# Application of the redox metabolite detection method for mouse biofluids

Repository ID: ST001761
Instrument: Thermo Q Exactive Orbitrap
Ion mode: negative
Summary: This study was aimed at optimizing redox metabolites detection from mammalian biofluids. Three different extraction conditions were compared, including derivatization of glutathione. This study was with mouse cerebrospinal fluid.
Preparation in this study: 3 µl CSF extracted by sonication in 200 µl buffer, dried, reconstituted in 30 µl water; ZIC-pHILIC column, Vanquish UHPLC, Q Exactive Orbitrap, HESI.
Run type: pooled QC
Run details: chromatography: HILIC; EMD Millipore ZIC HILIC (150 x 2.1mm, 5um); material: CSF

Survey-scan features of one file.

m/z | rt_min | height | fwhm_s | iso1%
89.024 | 7.86 | 7.6e5 | 14 | -
335.043 | 7.89 | 4.9e6 | 14 | 11
173.009 | 7.89 | 4.0e6 | 26 | 7
226.996 | 7.89 | 3.9e6 | 30 | 8
334.047 | 7.89 | 1.3e6 | 14 | -
96.970 | 7.89 | 1.2e6 | 8 | -
355.052 | 7.89 | 7.9e5 | 15 | 11
142.999 | 7.89 | 7.7e5 | 24 | 5
163.025 | 7.91 | 2.3e7 | 20 | 6
103.004 | 7.91 | 6.5e6 | 11 | 3
306.052 | 7.96 | 1.7e6 | 12 | -
307.048 | 7.96 | 7.0e6 | 12 | 10
96.970 | 8.04 | 1.6e6 | 16 | -
89.024 | 8.04 | 1.0e6 | 51 | -
137.034 | 8.04 | 9.4e5 | 9 | 8
146.018 | 8.04 | 7.9e5 | 6 | -
309.063 | 8.04 | 6.8e5 | 13 | 10
165.040 | 8.06 | 3.3e6 | 18 | 5
327.057 | 8.09 | 8.6e5 | 22 | -
278.057 | 8.11 | 7.0e6 | 14 | -
135.030 | 8.11 | 9.2e7 | 16 | 5
279.053 | 8.11 | 2.8e7 | 14 | 9
394.965 | 8.11 | 1.9e7 | 3 | 15
257.981 | 8.11 | 3.6e6 | 3 | 13
306.985 | 8.11 | 1.4e6 | 3 | 9
75.009 | 8.11 | 7.0e5 | 16 | -
293.049 | 8.14 | 6.9e5 | 13 | 9
145.014 | 8.21 | 3.0e7 | 21 | 6
115.004 | 8.21 | 1.0e6 | 21 | -
394.965 | 8.29 | 5.3e7 | 3 | 16
306.985 | 8.29 | 4.3e6 | 3 | 11
257.981 | 8.29 | 4.2e6 | 3 | 13
790.942 | 8.29 | 2.3e6 | 6 | 36
169.992 | 8.29 | 6.9e5 | 9 | -
91.022 | 8.31 | 8.9e5 | 11 | -
129.019 | 8.41 | 2.1e6 | 8 | -
394.965 | 8.44 | 2.7e7 | 4 | 17
306.985 | 8.44 | 2.2e6 | 4 | 11
257.981 | 8.44 | 1.8e6 | 4 | -
790.942 | 8.44 | 7.2e5 | 6 | 32
174.041 | 8.49 | 2.0e6 | 23 | -
91.022 | 8.51 | 9.4e5 | 21 | -
129.019 | 8.54 | 2.5e6 | 8 | -
335.043 | 8.58 | 1.3e6 | 3 | 13
279.053 | 8.58 | 8.9e5 | 3 | 10
394.965 | 8.59 | 1.3e8 | 3 | 17
306.985 | 8.59 | 1.1e7 | 3 | 12
257.981 | 8.59 | 1.0e7 | 3 | 13
153.997 | 8.59 | 8.7e6 | 6 | 6
790.942 | 8.59 | 6.4e6 | 6 | 34
169.992 | 8.59 | 1.8e6 | 6 | -
426.937 | 8.59 | 1.8e6 | 3 | 17
135.971 | 8.59 | 1.4e6 | 41 | -
152.989 | 8.59 | 1.4e6 | 6 | -
260.993 | 8.59 | 1.0e6 | 3 | 9
229.986 | 8.59 | 9.5e5 | 3 | -
99.009 | 8.59 | 6.6e5 | 6 | -
111.009 | 8.61 | 6.8e5 | 20 | -
215.033 | 8.69 | 6.5e5 | 17 | -
439.149 | 8.71 | 1.2e6 | 14 | 20
165.041 | 8.71 | 4.5e6 | 15 | 5
395.968 | 8.71 | 3.0e6 | 3 | -
306.985 | 8.71 | 1.7e6 | 3 | 13
257.981 | 8.71 | 1.7e6 | 3 | 14
396.960 | 8.71 | 1.7e6 | 3 | -
91.022 | 8.74 | 9.1e5 | 10 | -
94.981 | 8.76 | 3.0e6 | 85 | -
101.024 | 8.79 | 9.4e5 | 9 | 4
87.009 | 8.79 | 7.5e5 | 18 | -
394.965 | 8.81 | 8.0e7 | 3 | 16
306.985 | 8.81 | 6.2e6 | 3 | 13
153.997 | 8.81 | 4.5e6 | 6 | -
257.981 | 8.81 | 4.4e6 | 3 | 12
152.989 | 8.81 | 8.9e5 | 6 | -
169.992 | 8.81 | 8.4e5 | 6 | -
138.986 | 8.81 | 6.4e5 | 6 | -
89.024 | 8.84 | 1.0e6 | 39 | -
129.019 | 8.86 | 2.8e6 | 20 | -
115.004 | 8.89 | 1.3e7 | 6 | -
367.052 | 8.89 | 4.0e6 | 15 | 12
175.016 | 8.89 | 1.8e6 | 6 | -
394.965 | 8.91 | 6.9e7 | 3 | 18
306.985 | 8.91 | 5.4e6 | 3 | 11
257.981 | 8.91 | 3.1e6 | 3 | 14
375.038 | 8.91 | 1.9e6 | 9 | 15
426.937 | 8.91 | 1.5e6 | 3 | 17
570.998 | 8.91 | 1.4e6 | 3 | 23
335.043 | 8.91 | 6.7e5 | 4 | -
385.063 | 8.91 | 6.5e5 | 18 | -
87.009 | 8.96 | 4.0e6 | 6 | -
116.007 | 9.04 | 1.2e6 | 10 | -
570.998 | 9.06 | 9.7e5 | 3 | 32
394.965 | 9.06 | 3.3e7 | 3 | 13
306.985 | 9.06 | 2.3e6 | 3 | 13
71.014 | 9.06 | 1.5e6 | 21 | -
175.086 | 9.06 | 1.3e6 | 10 | -
257.981 | 9.06 | 9.5e5 | 3 | 8
113.024 | 9.11 | 2.3e6 | 24 | -
175.025 | 9.14 | 1.2e9 | 21 | 7
115.004 | 9.14 | 4.0e7 | 22 | 4
351.057 | 9.14 | 2.5e7 | 19 | 13
174.017 | 9.14 | 4.4e6 | 28 | -
362.037 | 9.14 | 2.5e6 | 19 | 15
253.002 | 9.14 | 8.8e5 | 23 | 2
85.029 | 9.14 | 7.8e5 | 30 | -
306.985 | 9.16 | 1.0e6 | 4 | 8
359.043 | 9.16 | 1.8e7 | 27 | 14
394.965 | 9.16 | 1.5e7 | 4 | 17
186.004 | 9.16 | 8.0e6 | 19 | 7
87.009 | 9.16 | 6.2e6 | 13 | -
373.039 | 9.16 | 6.1e6 | 27 | 23
358.047 | 9.16 | 4.7e6 | 27 | -
114.020 | 9.16 | 2.2e6 | 19 | -
127.004 | 9.16 | 1.7e6 | 22 | -
99.009 | 9.16 | 7.9e5 | 31 | -
375.003 | 9.16 | 7.1e5 | 17 | -
124.007 | 9.16 | 6.9e5 | 19 | -
175.036 | 9.19 | 2.5e6 | 18 | -
111.009 | 9.19 | 9.4e5 | 36 | -
175.034 | 9.26 | 5.7e6 | 19 | -
175.038 | 9.26 | 1.3e6 | 21 | -
306.985 | 9.26 | 8.6e5 | 4 | -
145.062 | 9.28 | 4.9e6 | 15 | 5
91.022 | 9.31 | 1.0e6 | 31 | -
375.038 | 9.36 | 1.3e6 | 11 | 14
394.965 | 9.38 | 1.2e8 | 4 | 16
306.985 | 9.38 | 9.9e6 | 3 | 13
570.998 | 9.38 | 2.1e6 | 4 | 24
426.937 | 9.38 | 1.9e6 | 4 | 14
260.993 | 9.38 | 9.9e5 | 3 | 12
153.997 | 9.38 | 7.5e6 | 6 | 7
257.981 | 9.38 | 6.7e6 | 3 | 13
152.989 | 9.38 | 1.6e6 | 6 | -
169.992 | 9.38 | 1.4e6 | 6 | -
135.030 | 9.38 | 1.3e6 | 43 | -
135.971 | 9.38 | 1.2e6 | 60 | -
277.943 | 9.38 | 8.8e5 | 19 | -
94.981 | 9.43 | 2.8e6 | 6 | -
87.009 | 9.46 | 7.2e5 | 12 | -
394.965 | 9.50 | 5.3e7 | 3 | 17
306.985 | 9.50 | 3.8e6 | 3 | 15
257.981 | 9.50 | 2.5e6 | 3 | 15
426.937 | 9.50 | 7.5e5 | 4 | 23
570.998 | 9.50 | 7.4e5 | 4 | 21
257.981 | 9.61 | 6.5e5 | 3 | 18
394.965 | 9.71 | 2.3e7 | 3 | 15
306.985 | 9.71 | 1.6e6 | 3 | 11
257.981 | 9.71 | 9.8e5 | 3 | 13
91.022 | 9.76 | 9.2e5 | 27 | -
394.965 | 9.81 | 1.2e7 | 4 | 17
306.985 | 9.81 | 9.3e5 | 4 | 12
101.024 | 9.86 | 7.5e5 | 6 | 4
111.009 | 9.88 | 8.8e5 | 24 | -
351.057 | 9.88 | 7.2e5 | 3 | 11
394.965 | 9.91 | 2.3e7 | 4 | 16
367.052 | 9.91 | 3.4e6 | 11 | 15
94.981 | 9.91 | 2.8e6 | 41 | -
87.009 | 9.91 | 2.0e6 | 9 | -
306.985 | 9.91 | 1.7e6 | 4 | 13
257.981 | 9.91 | 1.0e6 | 4 | 14
145.014 | 9.91 | 8.3e5 | 24 | -
89.024 | 9.91 | 6.7e5 | 27 | -
394.965 | 10.02 | 5.6e7 | 4 | 16
306.985 | 10.02 | 4.6e6 | 4 | 12
257.981 | 10.02 | 2.3e6 | 4 | 15
790.942 | 10.02 | 1.7e6 | 8 | -
578.960 | 10.02 | 1.1e6 | 20 | 24
426.955 | 10.02 | 9.0e5 | 27 | 16
85.029 | 10.06 | 8.3e5 | 13 | -
191.020 | 10.13 | 2.2e7 | 29 | 7
147.030 | 10.13 | 1.6e7 | 27 | 6
129.019 | 10.13 | 1.2e7 | 29 | 5
209.030 | 10.13 | 4.9e6 | 22 | -
409.043 | 10.13 | 4.6e6 | 17 | -
87.009 | 10.13 | 4.6e6 | 15 | -
391.033 | 10.13 | 3.3e6 | 17 | 13
165.041 | 10.13 | 1.7e6 | 31 | 6
99.009 | 10.13 | 1.6e6 | 29 | -
306.985 | 10.13 | 1.4e6 | 4 | 12
145.014 | 10.13 | 1.3e6 | 11 | -
408.047 | 10.13 | 1.2e6 | 16 | -
385.063 | 10.13 | 9.6e5 | 5 | -
91.022 | 10.13 | 8.7e5 | 9 | -
390.037 | 10.13 | 8.7e5 | 17 | -
375.038 | 10.13 | 8.3e5 | 4 | 14
111.009 | 10.20 | 2.0e6 | 27 | 6
401.058 | 10.20 | 2.0e6 | 20 | -
383.047 | 10.20 | 1.9e6 | 20 | 13
101.024 | 10.20 | 1.4e6 | 33 | 5
419.068 | 10.20 | 9.2e5 | 17 | -
89.024 | 10.20 | 6.6e5 | 68 | -
427.054 | 10.22 | 1.5e6 | 15 | -
394.965 | 10.24 | 4.9e7 | 4 | 16
306.985 | 10.24 | 3.9e6 | 4 | 13
367.052 | 10.24 | 3.1e6 | 4 | 13
94.981 | 10.24 | 2.9e6 | 20 | -
257.981 | 10.24 | 2.5e6 | 3 | 14
385.063 | 10.24 | 1.2e6 | 4 | 14
375.038 | 10.24 | 1.1e6 | 4 | 15
135.030 | 10.24 | 8.9e5 | 32 | -
163.025 | 10.24 | 8.1e5 | 20 | -
115.004 | 10.24 | 8.1e5 | 23 | -
426.937 | 10.24 | 6.9e5 | 4 | 16
207.015 | 10.24 | 6.6e5 | 17 | 7
91.022 | 10.27 | 8.6e5 | 9 | 3
394.965 | 10.37 | 2.5e7 | 4 | 17
306.985 | 10.37 | 1.9e6 | 4 | 12
257.981 | 10.37 | 7.2e5 | 4 | 12
105.019 | 10.53 | 1.0e6 | 20 | -
394.965 | 10.57 | 1.8e8 | 4 | 16
175.025 | 10.57 | 3.3e7 | 15 | 6
306.985 | 10.57 | 1.5e7 | 4 | 13
153.997 | 10.57 | 1.3e7 | 9 | 5
257.981 | 10.57 | 1.2e7 | 4 | 12
790.942 | 10.57 | 7.7e6 | 9 | 37
169.992 | 10.57 | 2.7e6 | 9 | 3
152.989 | 10.57 | 2.2e6 | 9 | -
138.986 | 10.57 | 1.9e6 | 9 | -
260.993 | 10.57 | 1.3e6 | 4 | 16
229.986 | 10.57 | 1.3e6 | 4 | -
115.004 | 10.57 | 1.1e6 | 13 | -
321.985 | 10.57 | 9.4e5 | 4 | 15
570.998 | 10.57 | 9.4e5 | 4 | 26
426.937 | 10.57 | 7.6e5 | 4 | 12
276.987 | 10.57 | 7.1e5 | 4 | -
350.976 | 10.57 | 7.1e5 | 4 | 9
110.991 | 10.57 | 6.9e5 | 9 | -
94.981 | 10.64 | 2.8e6 | 39 | -
133.014 | 10.68 | 7.7e5 | 15 | -
135.971 | 10.71 | 8.6e5 | 77 | -
91.022 | 10.79 | 9.5e5 | 24 | -
394.965 | 10.82 | 2.6e7 | 4 | 16
306.985 | 10.82 | 2.1e6 | 4 | 11
257.982 | 10.82 | 9.9e5 | 4 | 14
391.033 | 10.82 | 9.8e5 | 4 | 12
423.023 | 10.86 | 2.0e7 | 13 | 13
422.027 | 10.86 | 4.8e6 | 14 | -
228.997 | 10.86 | 6.4e5 | 39 | -
437.019 | 10.88 | 1.2e6 | 17 | 15
135.030 | 10.89 | 4.4e7 | 22 | 5
207.015 | 10.89 | 1.1e7 | 20 | 7
179.056 | 10.89 | 7.0e5 | 17 | 7
394.965 | 10.97 | 2.4e7 | 4 | 17
306.985 | 10.97 | 2.1e6 | 4 | 12
257.981 | 10.97 | 9.0e5 | 4 | 15
394.965 | 11.08 | 9.8e6 | 5 | 16
306.985 | 11.08 | 7.4e5 | 5 | -
394.966 | 11.19 | 1.3e7 | 7 | 16
306.985 | 11.19 | 9.4e5 | 7 | 11
394.966 | 11.40 | 8.9e7 | 3 | 16
175.025 | 11.40 | 2.8e7 | 9 | 7
306.985 | 11.40 | 7.8e6 | 3 | 11
153.997 | 11.40 | 6.4e6 | 9 | 7
257.982 | 11.40 | 3.7e6 | 3 | -
790.942 | 11.40 | 2.6e6 | 9 | -
169.992 | 11.40 | 1.2e6 | 9 | -
426.938 | 11.40 | 1.2e6 | 3 | 17
259.985 | 11.40 | 1.1e6 | 3 | -
570.999 | 11.40 | 1.1e6 | 3 | 16
115.004 | 11.40 | 9.6e5 | 9 | -
152.989 | 11.40 | 8.3e5 | 9 | -
260.993 | 11.40 | 7.4e5 | 3 | -
91.022 | 11.51 | 8.8e5 | 46 | -
88.988 | 11.55 | 2.2e6 | 9 | -
394.966 | 11.66 | 2.5e7 | 4 | 16
175.025 | 11.66 | 2.2e7 | 9 | 7
306.985 | 11.66 | 2.0e6 | 4 | 14
257.982 | 11.66 | 8.4e5 | 4 | -
265.020 | 11.66 | 7.4e5 | 4 | 7
288.950 | 11.72 | 6.7e5 | 19 | -
88.988 | 11.73 | 3.6e6 | 11 | -
394.965 | 11.79 | 1.2e7 | 4 | 17
306.985 | 11.79 | 9.5e5 | 4 | 11
138.971 | 11.84 | 1.1e6 | 13 | -
394.965 | 11.88 | 1.2e7 | 4 | 16
94.981 | 11.88 | 2.4e6 | 92 | -
96.960 | 11.88 | 1.1e6 | 15 | -
306.985 | 11.88 | 8.3e5 | 4 | 12
191.020 | 11.92 | 9.5e5 | 35 | 7
197.987 | 12.21 | 1.9e7 | 24 | 7
91.022 | 12.24 | 9.5e5 | 39 | -
394.965 | 12.32 | 9.9e7 | 4 | 16
175.025 | 12.32 | 4.1e7 | 9 | 7
306.985 | 12.32 | 9.9e6 | 4 | 11
153.997 | 12.32 | 9.5e6 | 9 | 5
257.981 | 12.32 | 9.3e6 | 4 | 13
169.992 | 12.32 | 1.5e6 | 9 | -
115.004 | 12.32 | 1.3e6 | 9 | -
152.989 | 12.32 | 1.3e6 | 9 | -
138.986 | 12.32 | 1.3e6 | 9 | -
229.987 | 12.32 | 9.0e5 | 6 | -
135.971 | 12.32 | 8.5e5 | 134 | -
570.998 | 12.32 | 8.4e5 | 4 | 24
426.937 | 12.32 | 7.9e5 | 4 | -
260.993 | 12.32 | 7.0e5 | 4 | -
394.965 | 12.45 | 3.7e7 | 4 | 18
306.985 | 12.45 | 3.2e6 | 4 | 14
257.981 | 12.45 | 1.3e6 | 4 | 14
91.022 | 12.54 | 9.0e5 | 20 | -
394.965 | 12.57 | 1.2e7 | 4 | 16
306.985 | 12.57 | 9.4e5 | 4 | -
394.965 | 12.64 | 2.7e7 | 3 | 15
306.985 | 12.64 | 2.3e6 | 3 | 11
257.981 | 12.64 | 9.8e5 | 3 | 14
198.004 | 12.68 | 1.5e6 | 55 | 8
394.965 | 12.90 | 1.3e7 | 4 | 16
306.985 | 12.90 | 1.0e6 | 4 | 10
91.022 | 12.94 | 8.3e5 | 13 | -
175.025 | 13.05 | 1.1e7 | 9 | 6
394.965 | 13.05 | 9.7e6 | 3 | 16
91.022 | 13.05 | 8.6e5 | 13 | -
306.985 | 13.05 | 7.1e5 | 3 | 13
94.981 | 13.12 | 2.0e6 | 22 | -
394.965 | 13.27 | 5.8e6 | 4 | 15
175.025 | 13.48 | 2.2e7 | 9 | 7
394.965 | 13.48 | 6.5e6 | 4 | 16
94.981 | 13.59 | 2.0e6 | 138 | -
91.022 | 13.59 | 9.0e5 | 28 | -
91.022 | 14.10 | 8.8e5 | 27 | -
91.022 | 14.22 | 8.4e5 | 12 | -
91.022 | 14.40 | 8.2e5 | 45 | -
410.960 | 14.85 | 1.9e6 | 26 | -
213.982 | 14.85 | 1.1e6 | 30 | 8
91.022 | 15.15 | 8.3e5 | 26 | -
175.025 | 15.78 | 8.8e6 | 9 | 7
94.981 | 15.98 | 1.8e6 | 35 | -
91.022 | 15.98 | 7.6e5 | 17 | -
175.025 | 16.06 | 8.1e6 | 6 | 6
91.022 | 16.38 | 8.1e5 | 26 | -
94.981 | 16.64 | 1.6e6 | 47 | -
91.022 | 16.64 | 8.3e5 | 26 | -
394.965 | 16.68 | 5.1e6 | 3 | 16
197.987 | 16.84 | 7.5e5 | 69 | 6
94.981 | 17.19 | 1.6e6 | 24 | -
91.022 | 17.24 | 8.2e5 | 20 | -
91.022 | 17.49 | 7.2e5 | 6 | -
91.022 | 17.67 | 7.2e5 | 8 | -
91.022 | 17.84 | 7.3e5 | 9 | -
91.022 | 17.97 | 7.5e5 | 14 | -
91.022 | 18.17 | 6.9e5 | 5 | -
91.022 | 18.60 | 7.9e5 | 11 | 2
394.965 | 18.67 | 1.0e6 | 4 | 17
91.022 | 18.97 | 7.4e5 | 8 | -
91.022 | 19.28 | 7.9e5 | 20 | -
100.986 | 19.30 | 3.7e6 | 9 | -
100.986 | 19.43 | 5.1e6 | 8 | -
94.981 | 19.45 | 1.3e6 | 9 | -
100.986 | 19.63 | 6.4e6 | 5 | 1
367.882 | 19.63 | 1.1e6 | 43 | -
400.868 | 19.65 | 4.0e6 | 36 | -
334.897 | 19.65 | 4.0e6 | 33 | 4
184.968 | 19.65 | 1.8e6 | 36 | 3
440.861 | 19.65 | 1.6e6 | 33 | -
94.981 | 19.65 | 1.5e6 | 32 | -
312.914 | 19.65 | 1.4e6 | 33 | 4
347.886 | 19.65 | 1.3e6 | 36 | 6
268.924 | 19.65 | 1.1e6 | 31 | 4
612.799 | 19.65 | 1.0e6 | 47 | -
166.957 | 19.65 | 9.5e5 | 35 | -
824.729 | 19.65 | 8.9e5 | 47 | -
91.022 | 19.65 | 7.8e5 | 17 | 3
718.764 | 19.65 | 6.5e5 | 47 | -
228.932 | 19.68 | 8.8e6 | 33 | 3
162.960 | 19.68 | 7.1e6 | 33 | 1
188.939 | 19.68 | 6.4e6 | 33 | -
122.968 | 19.68 | 6.2e6 | 36 | 1
140.978 | 19.68 | 5.0e6 | 38 | -
206.950 | 19.68 | 3.7e6 | 36 | 3
294.904 | 19.70 | 3.2e6 | 32 | 4
506.832 | 19.70 | 9.1e5 | 36 | -
546.825 | 19.70 | 6.6e5 | 38 | -
100.986 | 19.88 | 4.9e6 | 9 | -
175.025 | 19.93 | 1.1e6 | 6 | 6
91.022 | 20.03 | 7.9e5 | 26 | -
394.965 | 20.11 | 9.8e5 | 3 | 14
91.022 | 20.48 | 7.0e5 | 9 | -
394.965 | 20.61 | 7.9e5 | 3 | 16
